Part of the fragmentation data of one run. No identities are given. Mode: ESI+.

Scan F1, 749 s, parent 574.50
mass, rel. int.
357.273, 34
517.245, 61
551.246, 55
552.253, 29
553.298, 36
554.269, 56
555.272, 51
557.231, 100
558.253, 27
559.270, 68
559.482, 28
561.209, 44
561.291, 26
561.335, 29
563.280, 37
564.337, 25
565.257, 22
567.285, 34
568.318, 23
569.189, 25
570.268, 27
571.130, 25

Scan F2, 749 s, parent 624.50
mass, rel. int.
355.068, 60
356.069, 28
381.315, 36
399.328, 26
414.303, 40
417.336, 20
432.308, 21
450.320, 24
605.265, 21
606.296, 22
606.405, 16
607.291, 21
608.350, 26
609.335, 20
610.181, 100
611.184, 82
612.185, 66
613.187, 24
614.203, 18
615.273, 16
618.255, 17
619.398, 17

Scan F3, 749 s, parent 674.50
mass, rel. int.
299.137, 29
429.086, 15
429.166, 27
430.170, 9
475.339, 12
491.312, 12
529.209, 14
629.231, 8
651.274, 10
651.361, 18
652.355, 9
653.344, 14
657.236, 17
660.404, 9
663.361, 8
664.307, 48
665.309, 15
666.308, 10
667.271, 12
667.347, 100
668.348, 41
669.345, 21

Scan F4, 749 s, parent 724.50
mass, rel. int.
70.064, 8
86.096, 7
499.115, 16
515.101, 13
701.375, 9
702.224, 7
703.216, 48
704.189, 13
705.183, 9
705.296, 14
706.308, 10
707.288, 10
711.333, 16
713.322, 9
717.324, 10
719.226, 100
719.398, 9
720.245, 34
720.296, 7
720.420, 7
721.224, 34
722.220, 19

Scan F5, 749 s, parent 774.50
mass, rel. int.
129.099, 33
159.091, 45
750.407, 36
751.436, 40
753.412, 63
756.164, 40
756.388, 45
758.217, 100
758.350, 43
759.226, 93
760.080, 43
760.222, 36
761.399, 36
762.211, 49
762.435, 42
762.890, 64
763.126, 36
763.383, 77
763.433, 44
764.268, 33
768.388, 33
770.407, 64

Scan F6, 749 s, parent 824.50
mass, rel. int.
86.095, 59
120.079, 100
129.101, 70
159.091, 83
627.324, 69
675.373, 58
787.413, 61
790.424, 50
793.492, 49
801.412, 49
805.435, 52
807.252, 48
807.388, 67
808.825, 52
809.408, 65
810.376, 64
810.480, 67
812.251, 57
813.424, 64
815.419, 58
822.310, 61
822.434, 58

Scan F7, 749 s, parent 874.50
mass, rel. int.
86.096, 62
120.080, 76
129.102, 60
159.091, 78
853.466, 79
854.453, 57
854.990, 65
855.397, 100
855.762, 53
856.927, 76
857.446, 82
857.998, 81
858.450, 69
858.772, 73
860.029, 85
860.475, 68
861.421, 91
863.687, 64
864.231, 58
864.456, 57
865.719, 54
866.440, 68

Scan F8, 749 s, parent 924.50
mass, rel. int.
762.919, 53
901.483, 100
901.764, 60
902.355, 54
902.492, 93
907.933, 62
908.795, 84
908.951, 56
909.388, 66
909.774, 80
910.232, 66
910.557, 89
911.440, 59
913.070, 61
913.181, 58
913.312, 66
914.594, 68
915.145, 79
915.697, 69
919.987, 60
920.444, 64
921.444, 52

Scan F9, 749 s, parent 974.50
mass, rel. int.
897.463, 62
937.579, 65
953.019, 72
954.224, 65
957.376, 72
957.528, 62
958.000, 64
958.854, 67
959.809, 65
962.927, 95
963.527, 62
963.772, 72
968.597, 97
969.031, 62
970.114, 62
971.476, 100
971.811, 76
971.905, 66
972.212, 89
972.652, 94
972.805, 73
972.976, 96

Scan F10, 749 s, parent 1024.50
mass, rel. int.
987.833, 65
1000.870, 89
1002.499, 66
1005.275, 63
1005.499, 80
1006.035, 67
1006.735, 75
1006.961, 80
1007.537, 90
1007.656, 70
1008.215, 77
1008.372, 71
1008.844, 63
1008.988, 86
1009.346, 100
1009.483, 67
1011.589, 70
1011.805, 63
1013.235, 73
1013.390, 95
1019.577, 95
1019.907, 65

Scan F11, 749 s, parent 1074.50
mass, rel. int.
1001.266, 28
1045.584, 34
1050.554, 29
1051.552, 32
1051.831, 28
1052.256, 28
1052.624, 33
1056.257, 28
1056.580, 35
1057.176, 29
1060.057, 35
1061.595, 53
1061.918, 91
1062.259, 100
1062.597, 47
1062.921, 30
1063.194, 29
1064.361, 28
1069.425, 29

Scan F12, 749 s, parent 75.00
mass, rel. int.
51.022, 6
52.999, 17
53.040, 9
59.047, 100
60.079, 14
61.038, 4
69.045, 15
72.079, 9

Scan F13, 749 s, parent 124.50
mass, rel. int.
55.053, 11
56.052, 19
57.070, 22
58.065, 68
59.048, 50
59.071, 18
65.038, 25
68.998, 12
69.069, 21
70.064, 17
72.080, 23
73.063, 35
77.037, 15
79.050, 24
103.055, 19
107.071, 27
108.078, 23
109.074, 13
115.051, 12
118.086, 100
121.029, 23
122.095, 11

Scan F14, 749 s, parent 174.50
mass, rel. int.
55.054, 28
67.055, 35
69.069, 28
73.065, 59
79.054, 31
81.069, 44
84.960, 46
91.056, 41
93.069, 38
97.063, 28
105.071, 49
122.035, 28
128.062, 40
133.065, 42
134.064, 29
135.043, 45
135.107, 45
149.024, 100
158.100, 44
160.104, 30
162.110, 40
163.040, 60

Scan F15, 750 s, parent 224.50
mass, rel. int.
55.054, 28
69.069, 25
91.053, 28
93.069, 25
95.085, 33
119.088, 22
121.100, 23
135.117, 24
145.100, 23
149.021, 100
153.075, 26
159.064, 31
161.129, 24
165.059, 21
173.078, 24
197.149, 27
205.157, 99
208.166, 24
209.148, 22
214.181, 27
220.183, 21
221.119, 23

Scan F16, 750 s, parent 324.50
mass, rel. int.
85.026, 24
112.894, 23
223.131, 17
225.096, 16
241.136, 20
245.130, 19
269.133, 28
275.103, 39
277.214, 32
279.146, 18
285.126, 25
293.207, 17
296.136, 28
297.126, 18
297.191, 22
307.253, 18
311.212, 27
314.153, 56
314.234, 86
315.135, 100
315.241, 22
317.121, 22

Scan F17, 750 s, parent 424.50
mass, rel. int.
59.048, 16
112.894, 16
117.090, 25
149.022, 13
175.133, 23
207.030, 11
221.081, 13
227.126, 12
233.172, 17
341.022, 12
363.259, 18
401.115, 15
407.174, 15
409.200, 15
410.186, 20
411.218, 17
412.284, 33
413.193, 16
413.266, 23
414.298, 100
415.312, 31
417.169, 14

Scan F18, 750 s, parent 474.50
mass, rel. int.
207.033, 14
255.211, 18
263.197, 48
341.014, 53
342.017, 26
412.281, 52
413.281, 15
414.301, 26
429.085, 31
430.086, 26
430.299, 25
431.094, 19
445.119, 61
446.118, 27
447.119, 19
448.306, 16
461.178, 18
463.144, 17
463.264, 100
464.265, 31
466.315, 38
472.293, 15

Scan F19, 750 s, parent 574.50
mass, rel. int.
517.255, 36
518.259, 28
539.315, 28
551.271, 61
552.263, 41
553.276, 53
554.278, 91
555.255, 46
556.273, 53
557.243, 100
557.386, 79
558.236, 27
559.152, 36
559.287, 80
561.247, 52
561.331, 30
563.253, 32
565.283, 24
567.220, 34
569.287, 40
570.287, 36
572.363, 26

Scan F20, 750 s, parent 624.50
mass, rel. int.
355.071, 74
356.068, 28
381.318, 41
399.324, 45
414.300, 56
415.309, 17
417.331, 23
432.311, 22
450.324, 22
575.357, 17
593.365, 18
605.261, 16
606.298, 23
607.296, 16
609.306, 17
610.181, 100
611.189, 63
611.370, 23
612.186, 49
613.183, 21
614.193, 17
617.253, 16

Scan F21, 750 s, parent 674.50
mass, rel. int.
299.137, 51
315.103, 13
341.013, 10
429.087, 10
429.163, 50
430.168, 11
475.344, 9
488.269, 12
491.311, 13
629.224, 9
651.358, 24
652.336, 10
653.340, 9
657.235, 14
661.305, 9
663.261, 18
664.309, 33
665.259, 10
665.320, 11
667.344, 100
668.349, 40
669.340, 22

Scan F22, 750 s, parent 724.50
mass, rel. int.
515.100, 10
702.263, 13
702.412, 10
703.225, 38
704.237, 20
705.298, 39
707.317, 13
708.384, 17
710.387, 13
711.322, 12
711.400, 11
713.373, 15
714.346, 10
715.449, 11
718.413, 12
719.225, 100
719.420, 14
720.219, 32
721.215, 21
721.300, 14
722.231, 20
722.442, 15

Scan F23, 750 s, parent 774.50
mass, rel. int.
86.095, 46
120.078, 70
129.101, 47
159.090, 100
249.129, 49
699.373, 45
751.363, 55
755.368, 48
757.389, 50
758.392, 51
759.225, 62
761.352, 51
762.898, 72
763.406, 56
764.514, 68
766.404, 69
767.693, 50
768.393, 62
768.923, 53
769.364, 43
769.407, 47
770.426, 44

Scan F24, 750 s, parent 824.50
mass, rel. int.
70.064, 55
86.095, 79
120.080, 84
129.101, 92
159.091, 83
762.906, 72
763.406, 51
797.835, 49
805.334, 53
805.533, 61
805.639, 48
806.092, 65
806.714, 47
807.452, 100
807.692, 52
808.826, 58
809.430, 53
810.322, 52
812.493, 59
813.419, 73
815.457, 95
817.444, 50

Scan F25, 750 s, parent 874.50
mass, rel. int.
86.096, 60
120.081, 100
129.103, 73
159.092, 77
763.396, 75
782.482, 54
847.818, 57
852.481, 50
853.178, 55
853.784, 52
854.229, 69
854.431, 60
854.863, 61
855.258, 69
855.771, 65
856.209, 76
857.093, 51
857.452, 78
857.691, 51
861.420, 72
862.363, 63
862.932, 57

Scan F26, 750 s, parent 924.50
mass, rel. int.
901.476, 54
907.469, 67
908.634, 43
909.286, 45
909.363, 41
909.974, 54
910.095, 52
910.262, 44
910.430, 40
910.633, 51
910.785, 44
910.892, 58
911.188, 44
911.470, 100
912.135, 49
912.337, 62
913.496, 61
914.186, 48
915.374, 51
915.731, 48
915.976, 45
920.543, 45

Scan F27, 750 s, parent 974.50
mass, rel. int.
952.362, 30
952.481, 30
957.229, 38
957.512, 36
965.502, 33
965.933, 30
968.167, 57
968.436, 35
968.615, 36
968.964, 41
969.142, 45
969.487, 34
970.087, 39
970.597, 53
970.720, 34
971.378, 40
971.694, 32
971.982, 100
972.063, 38
972.605, 31
972.807, 40
972.896, 39

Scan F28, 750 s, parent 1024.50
mass, rel. int.
1003.525, 67
1004.576, 63
1005.316, 68
1005.595, 61
1006.225, 58
1006.705, 88
1007.014, 100
1007.385, 93
1007.601, 74
1008.006, 66
1008.152, 89
1008.277, 74
1008.573, 59
1008.967, 67
1009.701, 75
1009.811, 61
1010.975, 91
1012.378, 73
1012.509, 77
1012.692, 64
1014.229, 70
1016.832, 79

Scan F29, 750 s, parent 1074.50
mass, rel. int.
1045.783, 23
1050.783, 29
1051.116, 26
1051.437, 25
1051.639, 25
1052.244, 24
1053.233, 27
1056.258, 24
1058.262, 24
1060.490, 32
1061.588, 40
1061.921, 77
1062.258, 100
1062.589, 91
1062.928, 33
1063.249, 38
1068.475, 30
1069.618, 24

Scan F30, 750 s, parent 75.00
mass, rel. int.
50.015, 8
51.022, 15
53.003, 14
53.039, 10
56.050, 5
59.050, 100
60.046, 9
61.037, 21
69.045, 29
70.067, 5
72.045, 5

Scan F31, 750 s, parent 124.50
mass, rel. int.
55.053, 9
56.050, 12
57.068, 15
58.066, 46
59.048, 52
59.071, 9
65.037, 29
72.081, 24
73.065, 35
77.038, 13
79.050, 15
91.053, 19
93.061, 14
107.076, 11
108.080, 21
109.008, 16
114.092, 14
118.085, 100
120.080, 13
121.031, 24
121.091, 22
122.094, 17

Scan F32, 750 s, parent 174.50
mass, rel. int.
69.068, 40
73.065, 50
77.037, 44
81.069, 41
84.958, 40
91.053, 59
93.069, 34
107.050, 35
109.100, 35
115.051, 51
117.070, 44
135.042, 50
135.102, 57
149.022, 100
149.137, 38
151.096, 54
159.078, 47
159.108, 36
162.056, 69
162.112, 35
163.037, 76
169.119, 47

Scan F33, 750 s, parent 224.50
mass, rel. int.
57.070, 19
81.069, 22
95.085, 28
129.067, 20
133.101, 21
149.022, 70
159.064, 46
161.130, 37
165.054, 27
177.052, 24
177.128, 24
179.144, 26
195.127, 20
197.155, 32
205.159, 100
206.157, 21
207.126, 20
207.175, 20
208.169, 31
214.182, 32
217.109, 28
220.179, 55

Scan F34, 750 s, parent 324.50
mass, rel. int.
112.896, 39
125.096, 26
157.092, 26
217.172, 23
229.100, 27
229.140, 22
255.163, 29
269.132, 32
275.103, 47
275.204, 28
285.126, 23
291.129, 35
293.211, 28
296.140, 29
297.129, 36
297.200, 23
307.259, 36
314.157, 48
314.236, 100
315.137, 73
320.301, 26
321.237, 22

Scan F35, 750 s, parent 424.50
mass, rel. int.
59.048, 51
117.090, 56
149.023, 36
175.134, 45
185.117, 45
221.089, 24
233.179, 26
281.048, 27
299.144, 32
321.250, 29
375.168, 44
401.230, 25
402.111, 25
407.150, 23
407.244, 23
409.192, 41
409.278, 23
410.257, 26
412.284, 40
414.305, 100
420.169, 54
421.187, 35

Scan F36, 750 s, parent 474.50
mass, rel. int.
147.065, 16
221.086, 19
255.212, 22
263.198, 55
337.253, 16
341.019, 59
342.015, 24
343.015, 15
412.281, 50
414.301, 28
429.088, 40
430.296, 24
431.092, 19
432.308, 16
445.118, 61
446.118, 23
447.116, 18
463.265, 100
464.264, 27
465.262, 16
466.308, 30
467.310, 24

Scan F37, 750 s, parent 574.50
mass, rel. int.
173.097, 25
373.281, 28
517.244, 52
551.215, 28
551.304, 56
552.291, 36
553.253, 27
554.267, 100
555.271, 26
557.245, 93
558.256, 29
559.283, 53
559.470, 36
560.257, 28
561.272, 27
563.302, 36
565.260, 26
568.297, 54
569.294, 62
570.249, 32
571.190, 31
571.267, 28

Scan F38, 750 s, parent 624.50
mass, rel. int.
281.053, 21
355.069, 72
356.066, 21
357.068, 18
381.315, 54
399.328, 53
400.326, 19
414.298, 31
415.307, 15
417.331, 37
432.310, 18
453.363, 17
557.352, 21
575.357, 22
608.123, 15
610.185, 100
611.183, 57
611.368, 20
612.190, 40
613.182, 21
616.358, 21
618.396, 18

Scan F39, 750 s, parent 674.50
mass, rel. int.
299.135, 55
341.019, 10
355.064, 11
429.084, 10
429.162, 33
430.161, 12
491.312, 13
529.215, 14
629.209, 19
631.237, 11
651.373, 27
652.353, 15
660.401, 14
662.388, 12
664.298, 38
665.240, 21
665.305, 20
666.225, 11
667.340, 100
668.341, 25
669.334, 13
670.381, 11

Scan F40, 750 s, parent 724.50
mass, rel. int.
120.080, 10
129.101, 12
159.092, 11
240.131, 11
499.117, 15
701.214, 17
703.207, 22
704.204, 19
705.306, 26
706.365, 19
707.341, 18
709.373, 13
711.358, 13
714.389, 14
715.351, 10
717.350, 12
718.452, 13
719.235, 100
720.237, 46
720.433, 14
721.220, 30
722.229, 21

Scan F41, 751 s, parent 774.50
mass, rel. int.
70.064, 39
86.095, 44
120.080, 83
129.101, 56
159.092, 100
243.138, 39
748.438, 42
755.361, 48
758.214, 42
760.228, 40
762.078, 42
762.312, 51
762.426, 59
763.412, 49
764.422, 51
765.043, 38
765.208, 40
765.435, 46
766.366, 38
767.401, 43
767.883, 65
770.408, 55

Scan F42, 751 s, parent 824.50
mass, rel. int.
70.065, 46
86.095, 65
120.080, 92
129.101, 86
130.063, 46
159.091, 100
627.338, 43
762.904, 74
763.403, 42
793.435, 46
804.970, 40
806.959, 41
807.921, 49
808.068, 50
808.984, 45
810.383, 61
811.656, 69
813.410, 66
814.431, 70
815.444, 48
818.406, 44
822.710, 40

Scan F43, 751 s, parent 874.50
mass, rel. int.
86.097, 67
120.081, 92
129.101, 89
159.090, 88
763.408, 57
852.458, 62
853.118, 66
854.184, 58
854.402, 64
854.945, 93
855.456, 86
855.705, 100
856.190, 63
856.835, 65
856.929, 65
857.436, 66
857.751, 57
859.440, 69
860.538, 78
864.245, 66
864.496, 62
868.477, 70

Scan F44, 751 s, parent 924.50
mass, rel. int.
129.101, 43
159.090, 40
907.863, 53
908.140, 63
909.058, 51
909.279, 60
909.438, 100
909.879, 43
909.984, 44
910.195, 53
910.532, 63
910.772, 71
911.763, 49
911.967, 48
912.141, 49
912.513, 48
912.759, 50
913.068, 45
913.166, 45
913.394, 44
913.656, 52
914.508, 71

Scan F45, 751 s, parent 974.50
mass, rel. int.
948.220, 33
953.964, 28
957.511, 38
959.417, 31
963.239, 48
966.989, 28
967.475, 38
967.606, 33
969.034, 33
969.296, 34
969.958, 36
970.563, 71
970.722, 42
971.018, 29
971.350, 53
971.593, 65
971.943, 100
972.063, 29
972.205, 77
972.406, 36
972.701, 59
972.952, 47

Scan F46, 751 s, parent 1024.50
mass, rel. int.
1003.851, 38
1005.228, 43
1005.309, 42
1006.508, 37
1006.637, 100
1007.532, 42
1007.661, 49
1007.970, 39
1008.068, 42
1008.154, 38
1008.235, 41
1008.331, 43
1008.600, 50
1009.567, 41
1009.883, 42
1010.500, 41
1011.007, 75
1011.165, 37
1012.435, 59
1012.651, 37
1013.763, 43
1015.513, 51

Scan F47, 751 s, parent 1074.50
mass, rel. int.
1050.794, 26
1051.446, 36
1051.704, 23
1053.059, 25
1057.609, 28
1059.264, 28
1061.582, 73
1061.911, 100
1062.260, 87
1062.588, 47

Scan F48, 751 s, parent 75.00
mass, rel. int.
51.025, 5
59.049, 100
60.079, 4
61.038, 18
69.044, 33
70.064, 5
72.081, 6
73.068, 5

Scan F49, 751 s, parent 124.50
mass, rel. int.
58.066, 23
59.050, 80
65.039, 23
67.055, 18
69.070, 14
70.065, 21
72.083, 21
73.065, 60
77.037, 11
80.050, 11
81.073, 11
83.084, 12
93.062, 16
94.060, 15
102.092, 11
108.082, 17
114.090, 29
115.088, 23
118.088, 100
119.087, 12
121.030, 17
122.097, 24

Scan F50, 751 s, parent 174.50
mass, rel. int.
67.053, 49
73.065, 78
79.054, 36
91.054, 46
115.054, 50
117.076, 38
133.074, 57
135.047, 48
135.106, 64
143.079, 59
149.024, 100
150.030, 54
150.132, 43
156.083, 40
157.084, 60
158.099, 49
160.093, 45
162.111, 79
163.039, 71
163.120, 43
171.099, 70
172.113, 58

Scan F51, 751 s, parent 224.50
mass, rel. int.
69.068, 23
81.069, 23
91.052, 24
93.068, 25
95.083, 39
121.098, 21
129.069, 33
135.117, 22
145.102, 25
147.115, 22
149.023, 87
159.066, 28
163.152, 25
189.123, 22
195.113, 26
205.160, 100
206.160, 22
208.167, 22
214.179, 23
217.103, 33
219.172, 42
220.182, 36

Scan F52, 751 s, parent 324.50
mass, rel. int.
111.117, 28
112.896, 35
145.099, 25
155.105, 28
171.070, 24
229.100, 39
255.163, 26
277.207, 44
285.125, 42
290.131, 25
291.196, 37
296.136, 38
297.125, 27
297.198, 47
303.152, 24
307.130, 24
311.104, 26
314.150, 37
314.231, 100
315.135, 71
317.122, 26
321.153, 27

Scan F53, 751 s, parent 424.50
mass, rel. int.
59.048, 33
117.088, 25
147.064, 20
175.133, 28
185.116, 50
186.117, 18
233.175, 26
321.257, 17
337.249, 19
341.014, 16
379.200, 21
395.187, 16
400.338, 18
401.127, 25
409.184, 32
410.178, 30
412.286, 24
413.148, 20
413.200, 21
413.263, 26
414.297, 100
415.261, 19

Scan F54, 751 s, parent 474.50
mass, rel. int.
147.064, 17
207.031, 17
221.082, 18
255.207, 17
263.200, 50
303.193, 16
337.254, 19
341.018, 63
342.017, 20
412.286, 39
413.284, 21
429.087, 41
430.087, 19
430.299, 32
445.123, 68
446.128, 22
447.125, 21
448.300, 17
459.161, 17
463.156, 22
463.266, 100
466.320, 23

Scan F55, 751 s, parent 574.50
mass, rel. int.
357.286, 26
385.310, 30
517.245, 39
543.298, 26
551.218, 25
551.272, 25
553.218, 32
554.267, 100
555.248, 28
555.292, 25
557.233, 96
557.393, 58
558.225, 24
559.292, 33
559.465, 33
560.289, 27
561.215, 24
561.403, 24
565.204, 30
568.241, 36
569.294, 37
571.308, 35

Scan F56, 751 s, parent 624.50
mass, rel. int.
221.080, 30
281.050, 36
355.067, 96
356.069, 43
357.062, 26
381.311, 90
382.320, 28
399.322, 62
414.300, 40
417.332, 60
432.309, 31
435.348, 22
575.360, 30
593.364, 30
605.288, 28
608.318, 26
610.182, 100
611.182, 67
611.384, 31
612.183, 57
613.173, 25
618.380, 23

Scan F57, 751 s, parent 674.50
mass, rel. int.
299.140, 36
315.118, 9
429.094, 9
429.164, 35
430.175, 8
491.315, 10
529.213, 13
649.262, 9
650.299, 8
651.266, 8
651.332, 8
651.379, 11
657.225, 15
661.278, 11
663.290, 9
664.317, 28
665.257, 17
665.338, 14
666.270, 14
667.343, 100
668.344, 43
669.330, 15

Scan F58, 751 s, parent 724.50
mass, rel. int.
120.081, 12
159.091, 14
499.113, 19
699.370, 9
700.408, 10
701.347, 11
702.272, 12
703.202, 17
703.255, 21
704.227, 21
705.293, 24
706.308, 14
712.398, 21
714.432, 10
716.396, 9
717.392, 15
718.313, 10
719.079, 19
719.232, 100
720.236, 40
721.222, 33
722.233, 17

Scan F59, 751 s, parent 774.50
mass, rel. int.
70.064, 39
86.096, 63
120.080, 87
129.102, 58
130.065, 37
159.093, 100
649.290, 37
713.382, 34
733.447, 35
752.008, 35
755.389, 50
760.433, 37
760.901, 50
761.354, 41
762.912, 55
763.405, 73
764.419, 35
765.043, 33
766.406, 37
766.725, 40
768.917, 34
770.417, 37

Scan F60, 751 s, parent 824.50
mass, rel. int.
70.064, 40
86.096, 59
120.080, 63
129.101, 64
159.090, 100
684.376, 33
762.898, 41
783.419, 34
784.413, 34
804.430, 45
805.474, 55
806.626, 33
807.393, 33
807.525, 34
808.423, 34
808.568, 31
809.738, 33
811.714, 31
813.419, 31
815.435, 37
820.558, 32
821.453, 31

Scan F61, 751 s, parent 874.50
mass, rel. int.
86.095, 41
120.080, 68
129.101, 56
159.089, 71
852.952, 41
853.112, 64
853.466, 51
855.197, 42
855.440, 100
855.579, 42
856.055, 41
856.877, 43
856.971, 44
857.443, 74
857.953, 46
859.206, 43
859.454, 48
861.486, 42
864.247, 57
864.482, 54
866.446, 44
869.442, 43

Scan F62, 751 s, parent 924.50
mass, rel. int.
129.101, 49
908.002, 68
908.128, 67
909.034, 51
909.291, 58
909.437, 100
909.536, 50
909.974, 45
910.175, 50
910.458, 44
910.765, 92
911.479, 75
911.650, 41
912.032, 52
912.490, 42
913.247, 73
913.471, 82
913.620, 42
914.354, 67
914.545, 43
914.641, 48
915.407, 45

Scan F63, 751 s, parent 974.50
mass, rel. int.
952.124, 18
954.630, 19
957.224, 17
957.521, 18
963.516, 18
967.632, 25
968.850, 18
969.124, 40
969.255, 21
969.690, 25
970.145, 24
970.452, 37
970.615, 64
970.878, 20
971.391, 19
971.492, 19
971.631, 22
972.010, 100
972.161, 41
972.292, 21
972.762, 30
972.893, 24

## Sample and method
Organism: Homo sapiens
Mass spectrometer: TripleTOF 5600+
Sample: clinical group: NASH with hepatocellular carcinoma; method: SWATH positive mode; material: serum
Title: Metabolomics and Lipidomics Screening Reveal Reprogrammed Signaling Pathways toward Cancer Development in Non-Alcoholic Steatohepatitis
